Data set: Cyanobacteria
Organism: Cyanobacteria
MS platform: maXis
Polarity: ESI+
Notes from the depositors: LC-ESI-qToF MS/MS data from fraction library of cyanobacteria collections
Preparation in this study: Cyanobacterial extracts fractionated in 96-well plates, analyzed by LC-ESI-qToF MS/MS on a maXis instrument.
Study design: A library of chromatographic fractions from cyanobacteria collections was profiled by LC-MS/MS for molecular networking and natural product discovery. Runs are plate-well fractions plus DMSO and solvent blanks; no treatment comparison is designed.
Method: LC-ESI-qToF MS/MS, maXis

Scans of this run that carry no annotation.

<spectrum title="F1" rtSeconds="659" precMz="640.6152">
<mzs>122.096 197.968 226.955 265.961 280.117 283.261 284.269 311.200 366.151 384.206 502.922 573.159 574.399 637.439</mzs>
<intensities>45 43 78 41 48 100 45 48 42 50 50 46 48 50</intensities>
</spectrum>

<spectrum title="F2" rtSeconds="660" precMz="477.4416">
<mzs>135.006 199.171 228.267 256.260 256.316 380.224 397.424 441.256 441.298 444.253 459.290 474.805 475.305 475.362</mzs>
<intensities>47 53 43 42 57 43 47 47 100 47 57 45 50 44</intensities>
</spectrum>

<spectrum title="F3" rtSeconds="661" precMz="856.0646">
<mzs>174.937 226.951 243.938 315.161 362.921 377.165 438.500 439.505 441.298 442.302 443.304 634.867 719.850 789.455</mzs>
<intensities>15 42 24 16 21 10 60 14 100 30 13 10 10 10</intensities>
</spectrum>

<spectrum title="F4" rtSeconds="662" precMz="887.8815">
<mzs>226.952 227.954 311.938 362.926 430.915 433.279 453.328 455.312 456.312 457.322 471.282 497.340 775.540 884.576</mzs>
<intensities>28 7 7 17 15 7 7 100 24 7 8 6 7 7</intensities>
</spectrum>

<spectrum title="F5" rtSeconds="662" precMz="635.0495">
<mzs>134.085 158.962 200.104 214.120 226.951 265.961 294.945 362.925 430.911 431.910 498.896 569.311 590.796 633.465</mzs>
<intensities>9 13 8 9 81 9 10 100 58 10 8 15 16 16</intensities>
</spectrum>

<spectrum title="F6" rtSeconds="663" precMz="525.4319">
<mzs>108.080 184.887 226.949 320.857 455.314 456.306 458.941 480.513 481.515 490.829 521.413 522.562 522.593 525.428</mzs>
<intensities>28 43 30 35 76 33 29 72 37 34 39 60 100 44</intensities>
</spectrum>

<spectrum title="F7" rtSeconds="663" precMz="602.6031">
<mzs>161.057 173.080 179.067 189.054 207.066 225.076 226.950 321.134 411.274 433.256 434.259 490.304 545.377 600.432</mzs>
<intensities>100 31 51 34 64 48 27 50 28 76 36 37 27 31</intensities>
</spectrum>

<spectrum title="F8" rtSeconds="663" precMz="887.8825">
<mzs>107.973 122.068 158.961 161.034 226.948 270.969 455.310 456.315 457.316 471.278 478.994 608.865 850.540 884.549</mzs>
<intensities>9 9 12 9 26 9 100 38 15 15 9 10 10 10</intensities>
</spectrum>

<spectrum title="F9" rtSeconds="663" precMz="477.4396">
<mzs>134.994 141.164 149.021 159.002 184.885 226.957 239.155 243.958 256.254 384.355 433.328 441.290 441.756 475.261</mzs>
<intensities>57 50 100 52 82 62 51 57 50 58 58 86 57 64</intensities>
</spectrum>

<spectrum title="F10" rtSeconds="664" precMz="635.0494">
<mzs>158.963 173.133 226.953 228.958 294.937 362.924 364.929 395.360 430.915 431.905 455.314 498.906 631.306 633.454</mzs>
<intensities>30 10 100 16 18 67 15 10 56 15 14 11 10 24</intensities>
</spectrum>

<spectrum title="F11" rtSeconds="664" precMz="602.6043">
<mzs>158.963 179.070 207.063 225.075 226.949 321.141 362.924 376.169 411.271 430.909 490.308 491.323 600.330 600.420</mzs>
<intensities>42 82 100 96 45 33 39 34 46 43 74 47 43 73</intensities>
</spectrum>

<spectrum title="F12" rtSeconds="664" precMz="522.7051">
<mzs>184.890 252.882 254.275 270.976 371.169 387.126 388.851 442.301 455.314 456.313 478.312 480.512 519.344 520.582</mzs>
<intensities>54 35 25 23 23 33 45 25 100 88 29 83 32 45</intensities>
</spectrum>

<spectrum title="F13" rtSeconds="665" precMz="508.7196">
<mzs>199.104 243.946 270.312 304.969 306.902 437.248 439.260 441.294 461.277 471.115 475.821 480.516 505.320 506.563</mzs>
<intensities>20 20 38 29 24 21 20 100 20 28 23 20 20 20</intensities>
</spectrum>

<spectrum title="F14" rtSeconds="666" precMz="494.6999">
<mzs>158.962 184.896 217.106 226.950 364.916 378.840 413.258 424.924 455.312 456.316 457.320 463.280 466.780 492.568</mzs>
<intensities>16 5 6 19 5 8 6 6 100 33 10 7 5 16</intensities>
</spectrum>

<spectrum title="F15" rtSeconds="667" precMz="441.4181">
<mzs>315.099 438.244 438.504 439.506</mzs>
<intensities>3 5 100 86</intensities>
</spectrum>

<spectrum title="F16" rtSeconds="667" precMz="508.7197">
<mzs>155.036 155.068 233.956 256.271 256.303 273.135 284.334 358.264 433.247 438.230 441.296 442.295 460.286 505.318</mzs>
<intensities>45 42 43 48 45 46 42 50 44 74 100 43 50 43</intensities>
</spectrum>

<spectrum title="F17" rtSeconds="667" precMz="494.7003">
<mzs>97.098 226.951 255.126 323.257 393.202 397.269 427.282 430.918 444.291 455.312 456.313 463.264 492.542 492.802</mzs>
<intensities>6 40 5 7 6 5 6 6 6 100 39 13 8 12</intensities>
</spectrum>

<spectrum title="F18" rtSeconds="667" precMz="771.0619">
<mzs>158.964 226.952 294.941 362.925 430.916 432.923 455.320 498.906 702.870 705.507 706.629 769.418 769.459 769.544</mzs>
<intensities>20 100 15 18 63 13 14 27 13 13 27 17 20 27</intensities>
</spectrum>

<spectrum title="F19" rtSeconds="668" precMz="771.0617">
<mzs>158.962 226.950 227.950 267.970 362.925 430.915 441.299 498.899 499.899 566.891 634.872 702.857 706.628 769.512</mzs>
<intensities>21 100 12 9 25 43 9 31 13 9 13 12 10 11</intensities>
</spectrum>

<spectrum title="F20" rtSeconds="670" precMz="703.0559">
<mzs>158.962 226.951 271.077 320.148 362.922 430.911 431.910 566.886 567.890 568.890 589.340 640.456 700.471 701.470</mzs>
<intensities>22 96 15 16 29 100 11 15 17 10 15 12 47 27</intensities>
</spectrum>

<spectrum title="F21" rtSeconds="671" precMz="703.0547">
<mzs>158.962 226.950 256.131 274.140 320.153 321.155 362.924 416.198 430.910 431.909 588.347 640.446 700.472 701.476</mzs>
<intensities>36 100 15 15 14 17 20 17 83 23 16 29 74 61</intensities>
</spectrum>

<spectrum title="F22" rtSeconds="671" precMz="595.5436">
<mzs>120.986 158.963 173.077 218.076 251.154 372.962 456.313 457.308 525.282 526.936 539.304 549.340 550.582 593.440</mzs>
<intensities>70 53 53 56 56 63 64 58 100 65 59 59 55 58</intensities>
</spectrum>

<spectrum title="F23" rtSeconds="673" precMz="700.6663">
<mzs>158.962 226.949 228.140 246.147 252.870 362.925 401.945 416.210 430.913 498.900 588.336 640.462 697.432 698.435</mzs>
<intensities>35 66 32 22 20 49 23 22 100 21 27 28 24 24</intensities>
</spectrum>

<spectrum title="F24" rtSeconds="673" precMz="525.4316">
<mzs>226.949 283.263 388.858 455.309 456.317 457.317 480.508 481.515 482.521 522.375 522.558 522.592 523.295 523.582</mzs>
<intensities>15 17 17 63 22 19 100 33 17 16 40 30 16 36</intensities>
</spectrum>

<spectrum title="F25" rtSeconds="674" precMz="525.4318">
<mzs>189.018 226.947 320.863 437.244 455.312 456.321 480.514 481.519 483.531 522.310 522.344 522.567 523.288 523.576</mzs>
<intensities>17 17 26 16 44 16 100 56 19 18 18 70 17 44</intensities>
</spectrum>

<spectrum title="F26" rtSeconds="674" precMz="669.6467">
<mzs>158.960 226.952 281.245 283.263 311.292 362.930 430.914 564.365 604.182 605.440 666.593 667.402 667.625 669.657</mzs>
<intensities>44 100 28 37 58 38 34 28 27 28 40 55 52 33</intensities>
</spectrum>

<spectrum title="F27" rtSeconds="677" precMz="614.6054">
<mzs>122.094 183.091 226.952 244.164 283.270 346.788 362.932 390.194 502.314 503.316 558.372 611.420 611.926 612.366</mzs>
<intensities>41 41 49 44 46 42 66 59 100 80 47 94 96 69</intensities>
</spectrum>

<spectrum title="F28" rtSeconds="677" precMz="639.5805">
<mzs>103.100 122.097 226.954 268.969 271.086 301.202 333.969 362.922 520.583 568.907 570.314 637.304 637.410 637.512</mzs>
<intensities>54 90 68 53 58 50 53 79 53 61 77 54 52 100</intensities>
</spectrum>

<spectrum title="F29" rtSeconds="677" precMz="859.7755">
<mzs>158.962 226.948 362.927 369.193 433.296 438.504 439.501 441.296 442.296 447.897 455.314 466.265 498.897 857.512</mzs>
<intensities>58 67 58 29 30 71 33 100 82 31 30 28 34 38</intensities>
</spectrum>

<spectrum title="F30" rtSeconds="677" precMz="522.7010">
<mzs>107.005 218.916 222.160 228.237 317.988 388.844 455.314 480.513 481.516 488.343 488.826 499.967 520.331 520.575</mzs>
<intensities>23 22 26 23 29 44 68 100 29 22 29 25 26 69</intensities>
</spectrum>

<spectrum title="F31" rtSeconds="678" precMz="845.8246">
<mzs>130.158 226.949 227.960 312.304 341.032 357.120 388.847 414.268 461.269 481.555 643.903 680.842 823.744 843.495</mzs>
<intensities>37 61 34 34 36 34 37 60 34 34 34 34 48 100</intensities>
</spectrum>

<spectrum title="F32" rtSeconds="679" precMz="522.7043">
<mzs>130.160 184.885 388.851 390.174 419.365 444.400 453.168 455.315 458.947 480.512 481.013 505.297 520.575 520.819</mzs>
<intensities>19 19 23 18 18 18 19 22 18 100 20 20 61 21</intensities>
</spectrum>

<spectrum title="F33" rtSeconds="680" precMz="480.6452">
<mzs>98.910 108.078 149.023 158.155 229.235 256.262 257.263 296.317 315.084 326.337 354.380 413.246 441.295 442.301</mzs>
<intensities>16 21 19 17 26 62 40 17 20 17 16 21 100 40</intensities>
</spectrum>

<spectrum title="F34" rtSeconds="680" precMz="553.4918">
<mzs>107.067 158.957 265.961 417.378 441.214 442.217 464.517 497.278 497.668 498.281 499.287 550.627 551.353 551.633</mzs>
<intensities>6 9 8 7 10 8 6 100 6 41 8 13 57 8</intensities>
</spectrum>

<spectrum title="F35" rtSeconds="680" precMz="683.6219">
<mzs>136.108 150.128 226.955 253.070 261.074 265.972 297.273 311.290 319.931 416.870 472.900 481.279 614.433 681.438</mzs>
<intensities>31 100 59 29 28 30 40 29 29 29 29 33 40 40</intensities>
</spectrum>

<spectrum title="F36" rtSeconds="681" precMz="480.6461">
<mzs>94.063 160.159 171.144 256.264 256.306 272.320 284.295 337.009 383.412 413.275 441.298 442.296 446.285 476.282</mzs>
<intensities>23 22 24 43 24 22 39 32 23 25 100 34 26 25</intensities>
</spectrum>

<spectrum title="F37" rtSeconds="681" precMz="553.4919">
<mzs>210.222 277.997 284.901 311.931 352.894 371.226 497.279 498.283 499.281 508.554 550.627 551.354 551.630 551.831</mzs>
<intensities>8 10 8 10 12 9 100 46 11 9 15 64 11 15</intensities>
</spectrum>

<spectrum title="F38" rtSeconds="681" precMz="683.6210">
<mzs>129.983 149.127 150.128 158.962 158.980 160.053 180.887 226.946 284.803 531.118 620.514 650.452 666.556 680.486</mzs>
<intensities>61 61 97 78 64 58 61 100 64 59 59 78 68 59</intensities>
</spectrum>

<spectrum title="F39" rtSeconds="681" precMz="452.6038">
<mzs>166.134 175.021 200.200 228.234 247.086 259.274 270.288 315.169 359.248 371.162 385.178 413.190 413.258 450.203</mzs>
<intensities>38 38 46 100 39 38 44 47 42 47 41 47 66 39</intensities>
</spectrum>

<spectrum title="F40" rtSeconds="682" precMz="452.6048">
<mzs>133.082 198.220 200.195 227.132 228.230 246.223 256.272 270.316 291.711 315.081 318.960 385.157 385.222 450.249</mzs>
<intensities>88 83 90 100 88 79 98 85 79 79 83 81 83 94</intensities>
</spectrum>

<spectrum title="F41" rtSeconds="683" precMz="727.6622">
<mzs>172.119 226.950 227.104 334.125 335.258 409.244 440.796 447.269 525.834 595.420 685.438 686.447 724.515 725.450</mzs>
<intensities>46 100 46 40 45 41 44 46 51 40 82 64 60 48</intensities>
</spectrum>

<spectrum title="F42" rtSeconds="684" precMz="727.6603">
<mzs>122.092 216.200 226.952 252.879 265.974 277.032 317.104 362.933 448.264 475.408 524.833 525.856 685.438 686.437</mzs>
<intensities>36 20 52 20 21 24 25 48 23 22 24 21 100 29</intensities>
</spectrum>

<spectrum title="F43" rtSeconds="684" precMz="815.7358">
<mzs>150.126 164.141 226.954 243.939 270.982 308.293 362.919 447.904 515.897 522.822 538.308 544.921 647.485 719.866</mzs>
<intensities>65 33 100 56 60 35 36 43 38 34 41 38 38 33</intensities>
</spectrum>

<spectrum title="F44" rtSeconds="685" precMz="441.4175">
<mzs>187.233 226.954 315.152 341.203 371.159 372.180 418.940 438.234 438.501 438.792 439.109 439.237 439.282 439.503</mzs>
<intensities>4 6 5 4 6 4 4 7 100 4 4 9 4 86</intensities>
</spectrum>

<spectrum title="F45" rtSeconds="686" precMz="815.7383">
<mzs>131.049 150.128 265.958 282.280 362.920 381.170 381.228 460.925 537.906 545.232 619.442 732.827 761.900 813.527</mzs>
<intensities>59 100 85 63 96 63 63 91 59 68 79 67 73 97</intensities>
</spectrum>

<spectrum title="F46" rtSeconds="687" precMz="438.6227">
<mzs>189.018 214.251 249.940 251.172 271.081 286.313 301.727 304.005 315.158 366.282 367.208 371.160 372.220 436.479</mzs>
<intensities>63 82 46 47 51 59 48 48 45 43 61 100 65 47</intensities>
</spectrum>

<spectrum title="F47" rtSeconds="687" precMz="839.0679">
<mzs>158.959 226.950 265.962 278.097 309.154 362.925 430.917 447.906 498.904 566.887 634.878 702.860 771.497 835.553</mzs>
<intensities>20 100 13 12 9 12 16 12 18 33 29 18 13 9</intensities>
</spectrum>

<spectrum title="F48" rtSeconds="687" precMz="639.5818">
<mzs>161.014 214.968 226.950 283.258 284.273 311.288 336.929 420.274 438.289 439.081 569.305 570.341 636.464 636.607</mzs>
<intensities>60 46 100 62 55 57 54 44 44 49 57 44 49 51</intensities>
</spectrum>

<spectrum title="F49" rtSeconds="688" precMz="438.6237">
<mzs>175.105 181.157 185.897 242.286 270.322 300.998 319.939 323.150 353.090 369.392 371.163 399.215 411.821 423.262</mzs>
<intensities>42 41 41 47 47 49 55 53 40 44 100 43 59 42</intensities>
</spectrum>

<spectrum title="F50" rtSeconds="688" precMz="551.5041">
<mzs>105.075 143.034 177.117 186.089 226.962 259.124 265.955 298.349 299.312 425.225 481.278 481.333 482.268 549.862</mzs>
<intensities>46 49 52 46 57 46 66 44 47 71 65 46 100 51</intensities>
</spectrum>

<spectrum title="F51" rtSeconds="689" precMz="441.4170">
<mzs>149.098 193.824 233.099 303.135 315.155 331.164 354.092 379.142 412.219 438.236 438.504 439.244 439.345 439.505</mzs>
<intensities>7 7 7 7 8 8 7 7 7 14 100 9 9 56</intensities>
</spectrum>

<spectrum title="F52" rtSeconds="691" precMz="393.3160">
<mzs>158.962 170.088 174.939 190.968 197.205 226.948 243.939 270.069 309.101 325.062 375.342 391.191</mzs>
<intensities>100 29 29 36 36 50 33 26 29 26 32 41</intensities>
</spectrum>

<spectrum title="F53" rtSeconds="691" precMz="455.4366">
<mzs>172.113 184.882 313.352 315.179 320.874 386.194 413.261 414.262 424.284 452.480 453.232 453.290 453.483 453.788</mzs>
<intensities>27 30 33 29 26 31 43 28 26 86 41 39 100 29</intensities>
</spectrum>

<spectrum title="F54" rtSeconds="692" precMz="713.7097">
<mzs>129.990 158.963 226.950 265.962 283.260 294.940 310.926 314.198 379.901 476.189 631.364 644.588 658.657 711.426</mzs>
<intensities>17 33 86 16 28 20 20 21 17 19 18 17 18 100</intensities>
</spectrum>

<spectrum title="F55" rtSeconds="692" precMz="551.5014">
<mzs>161.132 226.950 255.224 255.291 270.281 287.158 306.156 357.266 460.362 481.262 482.276 487.502 504.235 549.358</mzs>
<intensities>56 49 45 60 50 56 49 48 78 97 73 47 49 100</intensities>
</spectrum>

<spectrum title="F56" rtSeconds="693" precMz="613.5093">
<mzs>122.090 135.010 183.999 228.964 239.075 255.252 444.152 459.419 494.539 576.887 610.386 611.374 611.420 611.480</mzs>
<intensities>54 54 58 51 54 56 52 48 49 53 100 53 79 46</intensities>
</spectrum>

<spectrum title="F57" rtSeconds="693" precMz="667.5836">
<mzs>136.109 158.961 218.921 226.950 311.293 362.920 377.817 382.232 395.893 430.912 442.300 573.156 621.380 664.442</mzs>
<intensities>10 21 9 100 17 11 10 10 9 12 9 9 10 18</intensities>
</spectrum>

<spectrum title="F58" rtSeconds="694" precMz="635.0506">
<mzs>158.963 226.951 266.963 294.938 305.183 362.926 363.930 393.211 430.912 469.945 498.904 566.892 569.308 633.459</mzs>
<intensities>17 100 7 11 10 75 8 8 43 7 22 10 11 10</intensities>
</spectrum>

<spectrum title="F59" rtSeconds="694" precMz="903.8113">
<mzs>158.966 209.006 226.949 294.938 362.923 420.870 430.910 455.314 456.329 566.894 634.873 702.862 770.838 846.538</mzs>
<intensities>16 11 100 15 39 11 33 25 13 18 23 25 36 12</intensities>
</spectrum>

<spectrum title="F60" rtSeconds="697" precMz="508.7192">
<mzs>125.136 156.082 226.959 256.297 265.964 270.316 303.002 399.249 424.185 437.236 441.295 469.327 470.330 505.508</mzs>
<intensities>45 43 62 64 44 100 50 42 46 42 60 92 53 53</intensities>
</spectrum>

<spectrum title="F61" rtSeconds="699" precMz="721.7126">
<mzs>158.963 201.084 226.949 327.226 329.249 417.272 447.904 448.255 449.258 450.268 498.903 718.818 719.492 719.822</mzs>
<intensities>10 10 14 33 9 24 10 100 27 8 9 11 28 19</intensities>
</spectrum>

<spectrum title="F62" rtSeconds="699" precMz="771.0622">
<mzs>108.081 158.962 226.950 227.956 362.927 363.923 365.108 430.913 441.249 498.900 499.898 566.885 634.870 767.552</mzs>
<intensities>12 21 100 18 24 20 13 34 13 47 19 34 15 15</intensities>
</spectrum>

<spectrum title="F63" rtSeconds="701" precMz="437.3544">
<mzs>107.964 133.078 165.017 184.885 226.954 242.285 247.104 256.905 284.293 293.096 293.198 315.155 371.187 434.285</mzs>
<intensities>51 46 100 50 63 52 46 49 50 55 55 51 48 62</intensities>
</spectrum>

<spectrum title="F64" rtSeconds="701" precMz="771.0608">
<mzs>109.084 158.963 226.950 227.952 320.864 338.105 354.901 362.930 430.914 498.897 566.890 634.880 707.524 769.489</mzs>
<intensities>13 47 100 12 14 12 12 50 43 31 29 23 13 13</intensities>
</spectrum>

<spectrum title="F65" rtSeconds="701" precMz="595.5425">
<mzs>122.094 133.103 226.953 228.203 268.303 294.939 329.125 362.931 388.854 449.296 525.286 526.299 538.584 593.504</mzs>
<intensities>43 48 100 47 56 66 52 65 44 47 88 55 69 49</intensities>
</spectrum>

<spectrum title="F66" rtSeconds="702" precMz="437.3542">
<mzs>142.169 184.887 243.279 253.882 273.063 279.153 284.320 300.970 321.153 322.878 345.160 368.192 371.162 434.216</mzs>
<intensities>88 74 78 79 81 71 81 76 74 72 71 69 100 94</intensities>
</spectrum>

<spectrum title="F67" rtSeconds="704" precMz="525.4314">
<mzs>127.033 165.094 298.362 299.344 324.120 335.192 433.350 480.517 522.558 522.595 523.187 523.281 523.565 523.599</mzs>
<intensities>22 26 24 24 25 21 21 26 49 61 21 26 53 100</intensities>
</spectrum>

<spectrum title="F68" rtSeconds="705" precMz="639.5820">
<mzs>107.967 130.160 217.162 226.948 265.963 283.262 300.794 371.163 537.904 569.318 583.532 618.059 636.450 637.471</mzs>
<intensities>34 30 30 79 41 100 28 40 33 34 32 30 32 34</intensities>
</spectrum>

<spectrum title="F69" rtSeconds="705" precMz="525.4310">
<mzs>282.317 283.328 311.134 320.861 389.864 455.299 467.353 483.374 485.350 492.557 522.554 522.593 523.255 523.570</mzs>
<intensities>40 24 26 42 26 52 41 31 25 25 41 82 27 100</intensities>
</spectrum>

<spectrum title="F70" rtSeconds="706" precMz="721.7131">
<mzs>158.963 226.950 272.176 327.230 327.264 417.277 418.277 447.902 448.258 449.263 450.268 685.434 718.817 719.498</mzs>
<intensities>9 14 9 41 9 35 16 12 100 31 7 12 17 23</intensities>
</spectrum>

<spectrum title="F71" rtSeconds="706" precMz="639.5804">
<mzs>158.960 210.116 226.951 239.089 283.264 329.148 363.326 437.869 469.921 569.310 569.515 636.469 637.392 637.487</mzs>
<intensities>61 42 100 39 66 43 45 41 39 81 43 47 80 40</intensities>
</spectrum>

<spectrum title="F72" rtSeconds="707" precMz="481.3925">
<mzs>106.956 133.080 137.100 140.046 173.079 173.115 329.162 341.282 344.879 349.194 441.299 464.802 478.278 479.315</mzs>
<intensities>26 23 19 18 18 18 17 19 26 18 100 21 19 24</intensities>
</spectrum>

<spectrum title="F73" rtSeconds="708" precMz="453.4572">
<mzs>181.117 187.034 188.034 199.166 214.254 242.280 296.300 301.979 380.752 413.264 418.090 451.217 451.264 451.294</mzs>
<intensities>17 100 19 13 14 13 12 13 19 15 18 32 14 17</intensities>
</spectrum>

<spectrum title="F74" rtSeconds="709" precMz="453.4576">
<mzs>123.121 128.141 158.925 172.171 178.994 187.035 188.038 252.875 270.311 413.262 419.242 420.261 439.388 451.231</mzs>
<intensities>13 11 12 11 12 100 23 15 10 13 12 10 10 21</intensities>
</spectrum>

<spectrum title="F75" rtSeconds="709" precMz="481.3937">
<mzs>149.018 226.948 265.076 273.095 311.183 385.378 409.271 411.238 413.260 441.298 442.310 451.301 467.352 479.241</mzs>
<intensities>17 16 19 16 16 15 18 15 27 100 20 20 23 20</intensities>
</spectrum>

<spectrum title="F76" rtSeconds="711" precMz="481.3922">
<mzs>173.076 257.311 287.145 364.889 372.957 387.150 411.226 411.723 439.297 441.297 442.306 478.520 479.258 479.327</mzs>
<intensities>30 33 30 30 30 35 32 36 31 100 50 30 32 32</intensities>
</spectrum>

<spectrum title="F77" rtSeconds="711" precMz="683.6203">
<mzs>106.945 150.124 200.099 226.948 232.980 241.012 260.936 265.956 311.924 329.132 429.235 496.267 681.411 681.464</mzs>
<intensities>47 93 53 76 48 67 51 56 100 54 53 54 51 52</intensities>
</spectrum>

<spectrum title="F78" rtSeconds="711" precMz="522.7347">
<mzs>136.081 221.138 282.310 298.345 441.318 467.348 483.338 485.353 497.007 519.402 519.573 520.323 520.564 520.599</mzs>
<intensities>47 35 61 60 35 34 35 40 54 46 49 35 72 100</intensities>
</spectrum>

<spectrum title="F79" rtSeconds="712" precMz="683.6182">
<mzs>129.985 148.113 150.125 158.960 161.087 226.954 243.940 298.273 342.849 430.245 447.909 481.179 613.343 681.426</mzs>
<intensities>54 58 100 54 65 88 98 54 68 95 64 55 69 62</intensities>
</spectrum>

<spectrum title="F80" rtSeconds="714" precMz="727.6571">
<mzs>119.055 120.003 129.990 159.090 175.084 226.951 265.968 279.085 293.212 391.278 441.289 657.375 685.443 686.438</mzs>
<intensities>54 49 76 50 58 100 86 62 58 53 62 55 99 60</intensities>
</spectrum>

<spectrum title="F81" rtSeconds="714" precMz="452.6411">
<mzs>148.935 187.037 226.254 228.274 252.874 254.281 256.296 275.158 371.160 385.163 403.208 413.258 450.292 450.748</mzs>
<intensities>96 100 82 85 78 73 78 78 71 80 93 85 84 73</intensities>
</spectrum>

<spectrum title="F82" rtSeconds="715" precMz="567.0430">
<mzs>158.963 161.034 226.952 254.283 265.959 283.319 285.126 294.939 362.928 363.928 430.912 564.639 565.361 565.460</mzs>
<intensities>23 12 100 9 9 10 12 16 87 16 36 22 10 36</intensities>
</spectrum>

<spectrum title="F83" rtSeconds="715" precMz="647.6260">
<mzs>158.960 165.053 211.058 226.951 265.969 430.912 446.885 447.903 515.890 522.096 535.329 644.586 645.488 645.611</mzs>
<intensities>63 53 70 54 54 79 64 85 53 59 100 84 70 54</intensities>
</spectrum>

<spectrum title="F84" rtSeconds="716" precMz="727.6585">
<mzs>122.092 226.953 250.882 294.135 295.129 430.922 431.922 450.257 470.386 477.313 685.441 686.434 725.459 725.635</mzs>
<intensities>27 100 28 40 27 28 28 28 28 52 53 43 36 29</intensities>
</spectrum>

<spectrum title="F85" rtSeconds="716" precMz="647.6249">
<mzs>165.056 226.952 362.924 372.169 423.193 479.270 535.320 536.322 577.203 644.560 644.594 645.306 645.369 645.593</mzs>
<intensities>23 72 26 25 54 23 100 46 24 24 24 25 45 31</intensities>
</spectrum>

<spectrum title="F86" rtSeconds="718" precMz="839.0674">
<mzs>158.962 217.103 226.950 294.938 362.919 430.912 498.900 566.886 634.880 702.867 770.847 771.480 772.492 837.567</mzs>
<intensities>29 17 100 32 27 24 30 57 36 60 24 19 21 21</intensities>
</spectrum>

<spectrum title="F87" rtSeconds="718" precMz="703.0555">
<mzs>158.963 226.950 362.926 430.914 431.918 498.897 566.888 699.526 700.461 700.515 700.659 701.349 701.383 701.522</mzs>
<intensities>38 75 24 100 10 27 16 11 10 14 10 10 22 11</intensities>
</spectrum>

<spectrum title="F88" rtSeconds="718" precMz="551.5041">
<mzs>129.994 212.098 283.310 284.289 298.350 425.218 481.268 493.575 503.247 508.542 509.541 543.375 548.862 549.357</mzs>
<intensities>19 17 14 18 17 14 37 15 23 100 40 16 14 21</intensities>
</spectrum>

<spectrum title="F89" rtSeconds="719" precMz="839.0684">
<mzs>217.103 226.951 294.933 362.929 418.281 430.910 498.908 566.887 634.881 702.864 770.865 771.477 773.496 835.583</mzs>
<intensities>11 100 11 13 10 27 11 31 13 38 11 11 10 11</intensities>
</spectrum>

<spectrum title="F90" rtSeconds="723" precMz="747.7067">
<mzs>163.147 205.083 226.947 251.089 252.096 311.928 353.245 421.348 575.353 576.353 581.284 687.475 744.552 744.826</mzs>
<intensities>39 58 62 100 35 33 34 35 47 32 32 33 35 35</intensities>
</spectrum>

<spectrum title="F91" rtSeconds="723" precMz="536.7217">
<mzs>122.094 265.963 284.293 300.966 317.966 318.818 454.788 471.820 492.551 494.531 495.523 533.533 534.339 534.557</mzs>
<intensities>36 75 100 33 34 31 34 37 36 40 31 31 41 71</intensities>
</spectrum>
